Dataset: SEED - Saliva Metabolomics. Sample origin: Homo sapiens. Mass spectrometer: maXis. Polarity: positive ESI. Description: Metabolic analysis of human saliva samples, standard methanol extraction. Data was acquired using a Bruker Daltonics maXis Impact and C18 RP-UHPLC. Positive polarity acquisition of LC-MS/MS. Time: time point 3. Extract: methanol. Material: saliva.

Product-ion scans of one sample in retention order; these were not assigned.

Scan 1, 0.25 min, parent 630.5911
mass      int
112.8961  100
114.8939  48
122.9248  23
196.8771  19
212.8519  41
214.8496  10
254.8151  14
256.8134  11
264.8449  14
266.8434  11
276.8199  20
286.8466  8
292.7921  21
294.7901  14
350.7502  14
352.7499  13
360.7828  11
366.7241  11

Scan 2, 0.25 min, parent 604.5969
mass      int
112.8958  100
114.8931  49
122.9252  19
196.8776  20
212.8508  32
214.8510  11
254.8160  10
256.8147  12
264.8457  12
266.8411  8
276.8195  21
278.8138  11
292.7927  15
320.8050  8
336.7743  12
350.7543  10
352.7486  11
360.7996  9

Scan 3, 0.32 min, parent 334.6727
mass      int
84.0813   3
110.0717  23
119.0499  2
126.0299  5
129.1026  3
136.0760  18
141.0411  8
152.0096  7
158.0917  2
169.0359  100
170.0382  3
175.1193  6
195.0882  2

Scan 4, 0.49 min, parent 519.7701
mass      int
70.0659   14
110.0713  12
127.0868  100
128.0898  8
129.1025  9
155.0814  99
156.0856  8
175.1198  8
198.1236  7
226.1185  16
252.1342  10
257.1261  11
380.1706  6
390.2463  14
394.2055  7
442.7322  15
443.2341  10
519.7696  10

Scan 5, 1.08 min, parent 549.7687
mass      int
70.0658   8
127.0864  87
128.0906  8
130.0508  6
147.0750  18
155.0814  100
156.0838  6
244.1298  48
252.1340  12
301.1503  7
398.2037  16
424.2083  8
464.2240  5
472.7304  18
473.2327  11
477.2390  9
493.2195  5
549.7665  55

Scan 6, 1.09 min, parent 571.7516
mass      int
198.1241  3
226.1202  14
244.1294  3
283.1408  6
288.0927  8
388.1974  3
398.2032  8
416.1926  6
447.2340  5
471.2350  3
484.1871  3
491.2274  5
513.2004  10
563.2401  3
563.7346  4
568.7357  3
569.2441  4
571.7510  100

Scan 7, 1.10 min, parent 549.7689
mass      int
70.0657   17
126.0536  5
127.0867  85
128.0912  10
147.0750  10
155.0818  100
156.0822  10
226.1173  7
244.1294  40
245.1309  5
252.1342  16
301.1480  12
398.2076  11
424.2053  8
424.7027  6
472.7326  23
473.2337  6
549.7681  64

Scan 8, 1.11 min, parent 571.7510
mass      int
115.0852  4
198.1234  3
226.1185  12
283.1383  4
288.0934  12
289.0957  3
381.1754  3
398.2041  13
410.1770  4
416.1862  9
447.2303  5
491.2255  4
513.2063  7
562.7456  2
563.2377  5
568.7423  4
569.2516  2
571.7504  100

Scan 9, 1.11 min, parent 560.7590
mass      int
127.0867  12
155.0810  7
266.1128  6
380.6532  10
436.1923  15
436.6927  7
437.1921  5
448.2015  5
462.2081  22
496.7335  10
538.2476  11
538.7497  9
549.2416  7
552.2393  7
557.7498  11
558.2454  11
558.7493  7
560.7595  100

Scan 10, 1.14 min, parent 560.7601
mass      int
127.0869  6
244.1299  7
380.6585  11
436.1884  18
436.6932  9
440.2257  6
462.2088  18
463.2068  7
496.7263  15
497.2313  10
538.2479  11
538.7534  13
549.2403  9
552.2474  13
552.7428  7
557.7509  15
558.2491  24
560.7601  100

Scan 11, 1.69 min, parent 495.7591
mass      int
70.0649   32
127.0863  100
155.0815  89
156.0853  9
198.1246  11
213.1247  26
226.1181  8
244.1290  36
252.1335  12
266.1150  12
283.1415  14
310.1762  15
341.1834  12
357.1888  8
370.1945  11
418.7263  19
419.2248  14
454.2437  9

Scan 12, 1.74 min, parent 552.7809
mass      int
70.0659   12
127.0867  87
155.0815  100
156.0848  7
212.1048  6
226.1205  8
244.1309  24
252.1349  14
253.1373  5
323.1753  5
369.6867  5
427.2153  21
427.7152  7
475.7429  31
476.2460  18
476.7459  7
507.2485  5
528.7335  6

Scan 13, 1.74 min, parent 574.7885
mass      int
70.0664   9
127.0867  68
129.1011  9
147.0778  11
155.0823  100
156.0826  12
167.0815  7
226.1194  25
244.1282  29
252.1339  14
412.1790  11
449.2213  11
497.7525  21
498.2514  10
528.7281  13
571.7573  16
572.2548  15
574.7867  12

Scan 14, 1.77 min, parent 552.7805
mass      int
70.0656   17
127.0871  81
128.0906  13
155.0816  100
156.0833  10
195.1132  6
226.1188  12
244.1304  19
252.1338  16
254.1297  5
323.1703  5
427.2149  17
475.7432  37
476.2445  12
476.7445  5
506.7519  8
524.2731  5
552.7806  6

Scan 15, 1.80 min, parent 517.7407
mass      int
127.0885  5
155.0818  7
266.1107  8
288.0971  4
372.1628  13
372.6606  8
384.6623  4
454.2124  4
481.1885  3
496.7276  6
500.7148  4
506.2121  4
509.2273  30
509.7273  16
510.2247  4
514.7338  12
515.2371  4
517.7409  100

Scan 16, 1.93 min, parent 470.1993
mass      int
70.0655   40
127.0867  32
155.0835  23
288.1171  75
323.1288  30
403.1608  28
403.6599  23
429.6771  27
436.1734  28
439.2422  62
444.6797  58
445.1801  29
458.6771  41
459.1779  39
459.6805  25
467.1898  46
467.6920  31
470.1994  100

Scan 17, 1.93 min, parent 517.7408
mass      int
127.0869  8
155.0820  11
266.1107  10
372.1600  12
445.1960  6
458.6750  6
467.1878  10
470.1996  10
470.6989  7
481.1882  11
496.7298  7
506.2189  6
509.2274  28
509.7293  12
510.2285  7
514.7319  9
515.2368  8
517.7402  100

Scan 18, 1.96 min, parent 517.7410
mass      int
127.0863  13
155.0812  14
266.1116  11
315.1212  8
372.1614  17
467.1880  16
467.6912  8
470.2019  8
471.2336  8
477.1747  10
477.6744  9
481.1886  11
496.7355  8
509.2265  26
509.7304  19
514.7332  16
515.2336  11
517.7404  100

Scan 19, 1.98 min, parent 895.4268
mass      int
155.0802  6
244.1294  11
323.1723  3
331.1613  4
380.1941  6
437.2159  3
498.2299  3
508.2520  3
548.2486  3
565.2742  11
566.2750  3
634.2941  5
635.2805  5
652.3030  17
653.3052  7
741.3537  6
878.4103  3
895.4259  100

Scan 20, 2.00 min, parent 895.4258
mass      int
127.0868  4
155.0816  9
244.1298  11
269.1643  3
323.1717  4
331.1622  5
380.1931  7
437.2103  4
498.2301  4
508.2502  3
548.2451  5
565.2719  12
634.2972  4
635.2840  6
652.3030  24
653.3084  9
741.3517  6
895.4255  100

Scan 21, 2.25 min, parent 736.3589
mass      int
110.0714  20
197.1029  14
214.1298  12
257.1245  12
258.1079  10
412.1932  6
496.2618  7
585.2994  11
585.7988  7
599.2964  9
599.7960  6
607.8085  9
608.3102  8
663.3234  12
663.8262  11
727.8475  13
728.3466  11
736.3591  100

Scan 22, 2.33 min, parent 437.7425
mass      int
70.0656   33
98.0603   13
126.0551  20
127.0867  100
128.0895  9
129.1024  46
147.0764  18
155.0815  80
167.1180  9
186.1238  34
195.1125  15
244.1293  70
245.1322  9
252.1342  11
283.1767  54
284.1794  10
380.2291  52
381.2314  13

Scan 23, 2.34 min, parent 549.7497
mass      int
70.0654   21
126.0546  5
127.0868  100
128.0888  7
147.0766  23
155.0819  84
156.0836  9
181.0966  4
195.1125  6
226.1170  6
227.1029  9
244.1298  80
245.1297  11
252.1332  12
323.1719  5
472.7116  14
473.2147  6
475.7401  7

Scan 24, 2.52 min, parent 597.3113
mass      int
70.0657   19
126.0546  13
127.0862  88
129.1021  7
155.0812  100
156.0828  7
167.1164  8
195.1136  14
252.1340  29
253.1315  9
349.1860  10
374.6954  11
423.2237  16
423.7217  10
471.7464  13
472.2516  9
520.2740  25
520.7724  11

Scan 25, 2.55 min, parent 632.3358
mass      int
70.0656   20
98.0600   9
126.0548  17
127.0866  90
129.1022  24
155.0814  100
156.0844  8
167.1179  7
186.1237  16
195.1133  13
226.1188  8
252.1339  19
283.1767  27
380.2284  30
390.2455  19
477.2784  8
580.6428  10
632.3263  10

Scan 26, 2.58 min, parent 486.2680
mass      int
70.0656   21
98.0603   14
126.0549  27
127.0866  91
129.1022  25
147.0764  10
155.0815  100
156.0844  9
167.1179  12
186.1237  19
195.1129  21
244.1292  51
252.1343  18
283.1764  47
312.1787  10
380.2291  60
381.2319  14
477.2814  16

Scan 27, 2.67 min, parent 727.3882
mass      int
70.0662   14
98.0613   7
126.0570  15
127.0882  82
128.0911  7
155.0832  100
156.0862  9
167.1192  6
195.1152  11
244.1324  21
252.1375  22
341.1855  28
349.1921  8
611.3275  5
675.6942  16
676.0292  18
676.3642  10
725.3768  7

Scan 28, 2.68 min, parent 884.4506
mass      int
70.0664   5
147.0783  15
157.0989  26
185.0943  18
244.1322  100
245.1344  12
283.1799  7
354.1811  7
380.2325  11
467.2664  10
692.3784  5
749.4034  6
762.8889  9
763.3887  8
792.4083  6
875.9374  6
876.4396  5
884.4500  80

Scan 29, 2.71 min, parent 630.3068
mass      int
70.0660   37
110.0719  26
126.0555  20
127.0871  31
129.1029  29
155.0825  42
186.1246  21
244.1302  88
283.1776  55
297.1621  20
380.2308  67
477.2831  21
496.2642  65
504.2477  29
504.5827  22
526.2999  39
623.3525  100
624.3550  34

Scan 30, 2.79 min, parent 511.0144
mass      int
70.0642   51
98.0580   24
126.0523  35
127.0840  83
129.0999  18
155.0782  100
167.1147  22
186.1200  12
195.1089  32
198.1202  13
226.1143  27
244.1236  37
252.1292  27
283.1342  17
283.1708  19
349.1800  22
380.2209  27
477.2622  15

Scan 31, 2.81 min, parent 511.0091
mass      int
70.0634   58
98.0583   32
115.0833  19
126.0515  38
127.0825  98
129.0986  27
147.0719  16
155.0767  100
167.1131  15
195.1071  31
226.1121  31
244.1222  43
252.1268  28
283.1302  18
283.1687  22
349.1763  25
380.2140  24
477.2519  16

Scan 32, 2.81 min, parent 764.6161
mass      int
70.0634   28
126.0516  38
127.0827  83
129.0979  20
155.0766  100
167.1123  16
195.1061  25
198.1183  14
226.1113  33
244.1213  28
252.1263  25
283.1311  24
283.1687  22
380.2170  39
477.2661  17
508.2221  20
755.8405  15
764.6143  14

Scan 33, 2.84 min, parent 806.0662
mass      int
70.0645   29
115.0851  27
126.0536  39
127.0850  62
155.0794  100
195.1110  29
226.1160  84
244.1262  88
252.1320  29
266.1097  35
283.1367  47
283.1722  26
380.2230  42
477.2750  30
623.3413  25
748.7097  34
749.0420  49
749.3797  27

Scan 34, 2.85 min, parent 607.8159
mass      int
70.0649   81
98.0593   31
126.0532  33
127.0850  100
129.1006  45
141.1004  43
155.0791  94
169.0955  27
186.1205  21
195.1113  35
198.1212  27
226.1151  80
243.1409  23
244.1263  56
252.1290  33
283.1376  45
283.1722  33
380.2242  49

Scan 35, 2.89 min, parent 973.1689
mass      int
70.0659   8
126.0554  11
127.0871  54
147.0768  7
155.0820  100
156.0850  9
195.1135  13
244.1301  61
245.1326  7
252.1349  45
331.1619  16
349.1882  24
380.2303  9
921.4784  19
921.8113  25
922.1451  21
922.4802  12
973.1688  68

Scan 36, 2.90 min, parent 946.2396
mass      int
70.0659   35
126.0553  38
127.0871  43
155.0821  77
157.0980  100
185.0930  63
226.1194  86
244.1300  98
252.1352  36
283.1409  76
283.1774  50
380.2300  100
467.2618  34
477.2802  39
752.3965  42
762.8829  54
763.3826  41
946.2395  78

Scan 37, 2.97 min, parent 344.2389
mass      int
84.0836   12
89.0630   100
90.0661   5
110.0751  63
120.0847  20
129.1063  10
133.0901  88
136.0825  9
152.0869  5
176.1231  10
177.1180  20
197.1093  5
207.0922  5
212.1225  5
231.1307  11
239.1225  5
267.1177  5
327.2122  10

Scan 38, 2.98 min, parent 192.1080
mass      int
106.0700  5
107.0519  2
107.0763  12
108.0847  25
122.0647  5
134.0643  26
135.0481  9
149.0883  16
150.0959  50
164.0763  3
174.0984  4
181.0795  14
192.1082  100

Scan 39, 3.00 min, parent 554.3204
mass      int
70.0692   15
116.0782  11
155.0906  8
209.1037  5
213.1363  49
214.1391  7
226.1322  7
240.1561  7
244.1456  5
268.1556  11
309.6789  11
325.1823  5
434.2586  15
434.7591  8
448.2552  5
505.7912  13
506.2938  7
554.3198  100

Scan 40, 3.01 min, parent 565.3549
mass      int
70.0695   100
115.0935  32
127.0953  37
129.1101  49
141.1111  30
147.0856  29
157.1068  36
186.1347  34
195.1246  34
208.1202  33
226.1324  90
244.1439  94
322.1942  31
323.1943  33
347.7182  36
354.2355  39
396.2484  45
451.2949  53

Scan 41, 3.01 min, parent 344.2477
mass      int
84.0874   3
86.1020   9
88.0441   7
91.0598   5
107.0538  2
110.0789  18
119.0576  7
120.0884  4
129.1086  2
136.0839  100
137.0878  6
147.0524  2
176.1293  5
197.1168  3
231.1373  3
232.1438  3
249.1745  14
277.1715  3

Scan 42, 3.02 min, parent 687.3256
mass      int
86.1004   6
133.0661  17
136.0812  100
137.0847  9
226.1270  6
231.0704  9
248.0982  25
249.1698  78
250.1731  14
251.1124  16
277.1657  50
278.1685  9
279.1089  29
393.1572  6
411.1670  24
440.2346  6
555.2662  7
687.3247  9

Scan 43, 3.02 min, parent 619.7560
mass      int
70.0684   50
101.0754  18
115.0916  33
127.0920  18
141.1077  30
155.0872  22
157.1034  39
169.1043  30
195.1202  17
198.1315  23
226.1277  100
244.1398  17
283.1515  29
323.1846  18
337.1640  18
341.1988  20
354.1912  26
540.0270  22

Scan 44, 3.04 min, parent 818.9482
mass      int
70.0687   25
115.0915  22
127.0919  29
155.0880  42
198.1311  18
226.1277  100
243.1546  16
252.1448  21
283.1517  16
297.1682  34
354.1911  33
626.6877  29
627.0206  34
627.3547  18
786.1154  27
786.4514  37
786.7825  23
787.1163  17

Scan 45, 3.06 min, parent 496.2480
mass      int
110.0734  6
115.0525  7
127.0883  5
136.0780  100
137.0811  12
157.0629  37
158.0678  7
167.0488  10
174.0904  10
185.0568  18
202.0846  61
233.0937  9
250.1222  7
278.1455  6
295.1697  20
296.1747  5
320.1301  12
365.1494  10

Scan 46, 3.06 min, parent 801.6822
mass      int
70.0668   36
126.0568  40
127.0886  56
155.0840  80
183.1517  47
195.1151  32
226.1223  90
252.1390  47
349.1918  39
354.1838  51
451.2732  48
514.2565  59
514.7609  31
548.3250  27
656.0258  88
656.3598  100
656.6954  48
674.3323  33

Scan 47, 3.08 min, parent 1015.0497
mass      int
127.0884  15
155.0835  32
244.1325  19
252.1375  14
349.1917  6
451.2721  8
548.3255  19
549.3293  6
674.3395  5
694.3984  5
791.4504  22
792.4529  9
937.5097  15
938.0140  14
938.5141  7
939.0144  4
1001.5886 4
1015.0490 100

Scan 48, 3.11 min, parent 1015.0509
mass      int
127.0879  19
155.0838  38
202.0856  7
244.1327  19
252.1384  17
349.1909  10
365.1499  11
451.2723  9
478.2336  7
548.3256  23
549.3285  7
791.4504  22
792.4544  9
888.3811  10
937.5109  17
938.0139  13
938.5123  7
1015.0501 100

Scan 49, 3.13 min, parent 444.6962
mass      int
87.0566   5
88.0412   6
91.0557   5
115.0520  11
133.0625  19
136.0775  100
137.0799  12
157.0631  17
174.0894  10
185.0588  16
202.0846  74
203.0859  10
231.0633  11
233.0970  5
249.1617  7
251.1074  5
320.1273  11
365.1496  15

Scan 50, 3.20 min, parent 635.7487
mass      int
129.1029  29
157.0618  15
158.0962  13
175.1221  33
254.0816  18
268.0962  18
288.2055  13
435.2776  34
436.2860  15
471.7395  14
494.2528  34
494.7553  21
537.7692  100
538.2715  59
538.7750  30
563.3718  12
586.7560  40
587.2595  39

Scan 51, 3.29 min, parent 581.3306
mass      int
70.0664   13
195.1158  7
197.1058  10
213.1418  10
214.1322  14
247.1686  13
261.1662  30
279.1369  100
280.1400  17
295.6956  7
299.2230  7
309.6932  35
310.1945  17
327.2183  29
358.2206  12
358.7208  6
424.2715  8
529.3189  8

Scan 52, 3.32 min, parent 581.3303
mass      int
70.0661   17
195.1158  9
197.1056  9
213.1396  7
214.1321  13
247.1673  14
261.1657  38
279.1364  100
280.1400  20
295.6967  10
299.2231  7
309.6929  35
310.1936  18
327.2173  34
358.2203  15
358.7231  8
424.2713  9
529.3160  7

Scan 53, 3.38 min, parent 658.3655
mass      int
70.0659   8
195.1143  8
266.1517  8
279.1359  100
280.1396  20
324.2062  12
330.1861  13
338.2028  34
338.7053  16
368.2066  15
372.7325  9
386.7292  43
387.2310  21
435.2557  23
435.7567  12
481.2909  10
519.3015  7
544.2791  13

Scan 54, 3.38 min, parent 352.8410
mass      int
70.0663   14
110.0722  100
112.0884  7
120.0824  30
152.0825  13
155.0945  5
165.0781  5
167.0938  5
179.0933  10
180.0804  6
197.1037  10
207.0896  7
225.1009  26
241.1299  5
277.1438  15
301.1559  5
310.1587  6
324.1560  7

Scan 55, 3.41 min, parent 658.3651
mass      int
70.0656   10
195.1152  9
279.1360  100
280.1386  21
324.2041  14
338.2026  37
338.7054  16
368.2064  21
372.7347  9
386.7296  44
387.2307  19
435.2541  26
435.7569  14
481.2909  9
483.7838  10
519.2999  11
544.2778  18
658.3703  10

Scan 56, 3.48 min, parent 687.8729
mass      int
70.0667   5
155.0829  3
229.1566  14
252.1372  4
268.1424  5
286.1794  4
358.1892  3
367.2007  3
383.2329  7
434.2362  5
480.2857  17
481.2880  5
496.7603  4
618.3142  5
631.3300  7
631.8319  5
632.3329  3
687.8728  100

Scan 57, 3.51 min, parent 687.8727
mass      int
70.0667   3
155.0826  3
229.1574  13
252.1359  3
268.1414  6
286.1808  3
383.2306  9
434.2373  5
434.7386  3
448.2319  2
480.2861  17
481.2876  4
496.7614  4
497.2588  2
618.3157  5
631.3315  6
631.8321  7
687.8723  100

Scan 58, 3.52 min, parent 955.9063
mass      int
86.0981   52
167.0830  31
185.0942  23
219.1361  100
244.0948  25
254.1146  26
266.1523  34
284.1646  48
381.1826  20
397.2491  23
426.2020  43
502.2905  77
503.2933  25
555.2444  70
589.3243  32
670.2753  69
671.2728  26
769.3428  45

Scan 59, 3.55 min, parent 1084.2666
mass      int
155.0830  21
226.1214  32
244.1299  100
283.1756  17
339.1743  21
380.2315  30
453.2122  26
582.2567  36
623.3541  18
697.2879  26
720.4078  17
748.7252  37
749.0585  50
749.3972  21
889.4751  18
932.9904  17
982.0256  21
1010.0316 27

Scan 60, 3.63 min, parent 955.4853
mass      int
70.0663   8
147.0769  11
226.1182  12
227.1042  7
233.1304  6
244.1308  100
245.1328  14
261.1247  5
278.1509  5
301.1562  6
354.1754  7
355.1650  11
372.1914  7
389.1845  22
614.2938  10
632.3060  11
857.4209  8
858.4200  4
